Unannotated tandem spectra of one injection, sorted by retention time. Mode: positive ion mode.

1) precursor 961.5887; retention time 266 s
strong (>30%): 335.236 410.268 428.279 429.284 442.292 446.288 460.306 464.296
medium (5-30%): 317.229 336.235 337.251 353.247 411.271 430.287 443.297 447.290 461.305 465.299 478.316 479.322 480.277 486.281 487.267 496.325 498.274 500.307 502.238 503.258

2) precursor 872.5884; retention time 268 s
strong (>30%): 335.235 410.268 428.278 446.288 464.299
medium (5-30%): 317.225 336.240 353.247 355.262 373.273 411.270 429.281 430.288 447.293 465.303
weak (<5%): 227.143 253.158 302.176 318.229 328.190 337.246 354.249 356.266 371.257 374.274 412.279 448.298 466.307

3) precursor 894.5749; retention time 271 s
strong (>30%): 486.282 488.296 489.299
medium (5-30%): 335.235 337.253 410.261 412.288 413.283 428.275 430.293 431.287 446.289 448.306 466.316 487.282
weak (<5%): 227.147 336.243 353.221 356.269 371.252 414.294 429.231 429.274 447.286 464.292 467.297 490.313 502.246

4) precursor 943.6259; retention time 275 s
strong (>30%): 412.283 430.294 460.305
medium (5-30%): 319.242 335.236 337.252 413.286 414.295 424.283 426.297 428.281 431.297 442.295 443.297 448.305 461.308 462.268 466.315 478.315 479.319 504.264
weak (<5%): 336.238 338.255 353.246 449.302 462.311 480.321 488.297

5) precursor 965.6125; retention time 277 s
strong (>30%): 412.283 430.294
medium (5-30%): 337.252 338.256 413.287 414.291 428.279 431.298 446.291 448.303 449.307 464.283 465.286 466.314 467.319
weak (<5%): 158.081 227.142 319.238 335.237 339.263 410.268 429.282 432.301 447.293 450.312 462.266 468.322 482.292

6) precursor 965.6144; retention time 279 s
strong (>30%): 412.283 413.286 430.293
medium (5-30%): 337.251 431.297 446.290 448.305 449.308 464.283 465.287 466.315 467.319
weak (<5%): 227.145 319.242 335.235 338.255 339.261 410.268 414.291 428.280 432.301 447.294 450.310 468.322 482.296 483.295 504.276 522.282

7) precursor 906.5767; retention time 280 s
strong (>30%): 464.281 465.285
medium (5-30%): 466.283 482.291
weak (<5%): 126.022 201.163 208.064 215.179 288.126 339.267 340.270 354.278 467.284 483.294 500.302

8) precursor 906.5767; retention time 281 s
strong (>30%): 464.282
medium (5-30%): 339.265 354.276 465.286 466.286 482.295
weak (<5%): 126.022 201.162 208.067 288.122 314.144 316.160 337.251 353.241 355.267 368.297 372.289 373.284 382.206 390.304 408.302 412.277 430.294 464.129 467.287 483.289 500.290 501.304

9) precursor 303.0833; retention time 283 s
strong (>30%): 149.024
medium (5-30%): 150.027 303.083
weak (<5%): 105.057 119.083 121.029 121.100 133.103 143.047 148.956 149.127 149.998 150.994 151.020 159.109 167.030 167.090 185.075 199.149 215.185 230.190 245.043 245.080 250.091 271.088 284.142 288.021

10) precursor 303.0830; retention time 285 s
strong (>30%): 149.023
medium (5-30%): 121.028 150.027 303.079
weak (<5%): 112.118 145.102 148.987 162.098 167.019 187.093 204.154 230.202

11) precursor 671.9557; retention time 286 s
strong (>30%): 430.294 448.306
medium (5-30%): 319.242 337.253 338.255 355.262 356.264 412.283 413.286 431.297 432.299 449.307
weak (<5%): 158.081 159.118 161.134 209.133 211.148 213.165 229.158 255.174 320.246 339.262 373.271 414.295 450.311 470.283 504.265

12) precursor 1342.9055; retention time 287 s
strong (>30%): 430.296 448.306
medium (5-30%): 431.298 432.313 449.308 450.314 895.605 896.603
weak (<5%): 337.247 355.265 412.277 413.295 414.304 433.322 446.294 448.141 451.314 466.319 470.280 486.282 488.247 488.300 489.239 489.306 896.417 896.500 897.622

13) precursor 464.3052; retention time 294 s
strong (>30%): 227.144 317.227 321.259 335.237 337.250 339.267 410.269 412.283 428.285
medium (5-30%): 147.119 158.081 161.134 199.150 201.164 209.135 211.151 213.162 215.182 225.166 227.179 253.161 319.241 336.239 340.272 353.247 413.284 430.295 446.293

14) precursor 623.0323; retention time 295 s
strong (>30%): 477.991 540.007 623.033
medium (5-30%): 289.944 331.954 393.968 413.977 415.979 455.990 457.990 475.992 541.008 558.020
weak (<5%): 125.994 287.948 290.925 291.936 311.951 351.953 353.960 373.962 478.981

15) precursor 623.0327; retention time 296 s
strong (>30%): 477.989 540.006 623.034
medium (5-30%): 290.932 329.960 331.951 351.960 353.952 355.259 393.969 395.965 413.971 415.972 431.275 455.988 475.999 478.986 541.009 558.019
weak (<5%): 269.936 289.948 291.939 333.944 349.963 373.971 432.277 457.979 559.018

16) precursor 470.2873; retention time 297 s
strong (>30%): 355.262 356.271 431.280 470.283
medium (5-30%): 147.118 199.147 201.160 209.132 211.140 213.162 227.140 227.156 227.180 228.148 245.151 254.188 321.255 337.248 338.251 356.216 373.268 374.281 395.256 413.284 414.291 429.240 432.267 465.251

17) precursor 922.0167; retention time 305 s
strong (>30%): 470.288 472.302 922.013
medium (5-30%): 414.298 471.291 473.306 474.303 502.316
weak (<5%): 298.279 299.286 301.138 355.268 363.291 373.270 399.327 415.294 417.332 430.297 461.280 472.173 475.313 486.286 488.311 501.290 503.306 530.344 559.272 571.263

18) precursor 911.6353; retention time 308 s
strong (>30%): 414.299
medium (5-30%): 339.266 412.289 415.304 432.307 444.313 450.321 462.322 463.325
weak (<5%): 158.081 321.259 335.241 337.254 355.268 410.267 414.204 416.311 426.298 428.277 430.297 433.308 444.252 445.318 446.286 448.306 464.301 484.304 485.305

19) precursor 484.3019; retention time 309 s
strong (>30%): 484.303
weak (<5%): 121.100 133.097 145.104 147.110 160.113 161.132 185.138 187.150 211.147 213.162 227.138 228.155 255.182 255.219 319.249 335.232 337.251 353.246 412.274 413.265 413.292 427.310 428.279 441.256 442.267 464.288 468.212

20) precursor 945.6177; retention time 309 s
strong (>30%): 484.302
medium (5-30%): 485.304 486.316
weak (<5%): 412.281 414.297 462.313 482.283 486.211 487.308 488.304

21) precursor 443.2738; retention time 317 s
strong (>30%): 443.275
weak (<5%): 211.145 221.121 223.107 227.141 239.130 248.134 253.158 335.234 336.240 337.246 353.247 367.261 369.268 385.274 404.242 404.750 405.253 413.755 422.252 422.760 427.212 431.260 431.763 432.267 440.269 440.771 441.272

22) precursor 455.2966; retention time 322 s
strong (>30%): 227.144 317.224 335.235 353.251 410.270
medium (5-30%): 111.085 159.121 197.142 199.145 209.134 211.149 213.169 221.135 223.141 235.145 241.158 253.158 293.221 319.238 336.240 337.240 353.208 354.237 411.270 412.284 415.285 428.263 446.282

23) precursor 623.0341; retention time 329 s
strong (>30%): 477.989 540.007 558.016 623.032
medium (5-30%): 125.992 289.940 329.958 331.953 351.959 352.938 353.961 373.962 393.968 395.965 413.978 415.971 455.987 457.985 475.993 478.986 541.002 559.024
weak (<5%): 247.938 290.927 292.920 309.951 333.938 349.961

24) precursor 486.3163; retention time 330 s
strong (>30%): 486.317
medium (5-30%): 443.273 484.308
weak (<5%): 104.111 109.094 147.123 159.111 161.129 163.149 173.135 175.150 185.130 187.158 201.165 203.185 211.106 213.166 216.174 231.177 245.143 257.222 277.137 337.260 411.255 413.272 414.272 461.294 470.288

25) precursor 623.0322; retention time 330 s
strong (>30%): 477.988 540.005 558.017 623.030
medium (5-30%): 287.951 289.945 331.954 351.956 353.956 393.970 413.979 415.970 455.987 475.991 478.989 541.008 559.023
weak (<5%): 125.990 274.933 309.956 311.944 329.961 333.954 352.935 354.938 373.963 457.977 478.952

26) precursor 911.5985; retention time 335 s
strong (>30%): 335.233 337.255 410.268 412.282 428.283 857.566
medium (5-30%): 209.135 336.223 353.246 410.227 411.269 413.288 429.285 430.294 446.290 457.240 474.324 485.321 486.283 486.325 488.306 489.247 516.279 839.560 840.561 858.571 859.583 875.568

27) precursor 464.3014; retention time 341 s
strong (>30%): 158.082 159.121 199.149 209.132 213.161 227.142 235.145 317.223 319.238 335.236 336.244 337.253 353.243 412.289
medium (5-30%): 145.100 147.121 157.104 183.121 185.135 197.129 211.148 223.148 225.165 227.183 237.164 241.157 293.199 337.210

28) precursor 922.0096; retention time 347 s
strong (>30%): 922.013
medium (5-30%): 184.075 299.128 497.331 499.331 502.307
weak (<5%): 185.073 272.119 301.135 335.229 445.265 458.302 459.172 499.237 500.273 500.302 501.221 501.254 501.307 502.368 503.241 504.246 508.237 518.314 525.353 652.382 782.121 789.979

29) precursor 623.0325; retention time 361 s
strong (>30%): 477.989 540.006 558.018 623.033
medium (5-30%): 287.952 289.943 290.929 291.940 329.954 331.953 351.960 352.938 353.952 371.964 373.959 391.984 393.972 395.962 413.972 415.971 455.987 457.981 475.995 541.009 621.417
weak (<5%): 269.936 311.949 478.982

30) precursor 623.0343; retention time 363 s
strong (>30%): 477.988 540.006 558.017 623.033
medium (5-30%): 125.990 309.954 331.960 351.961 353.955 393.964 395.968 413.974 415.972 455.993 457.981 475.994 478.997 541.009 559.024
weak (<5%): 267.939 274.930 289.942 290.923 291.940 311.944 332.946 349.964 478.966

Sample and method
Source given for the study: animalia
Mass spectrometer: maXis
Preparation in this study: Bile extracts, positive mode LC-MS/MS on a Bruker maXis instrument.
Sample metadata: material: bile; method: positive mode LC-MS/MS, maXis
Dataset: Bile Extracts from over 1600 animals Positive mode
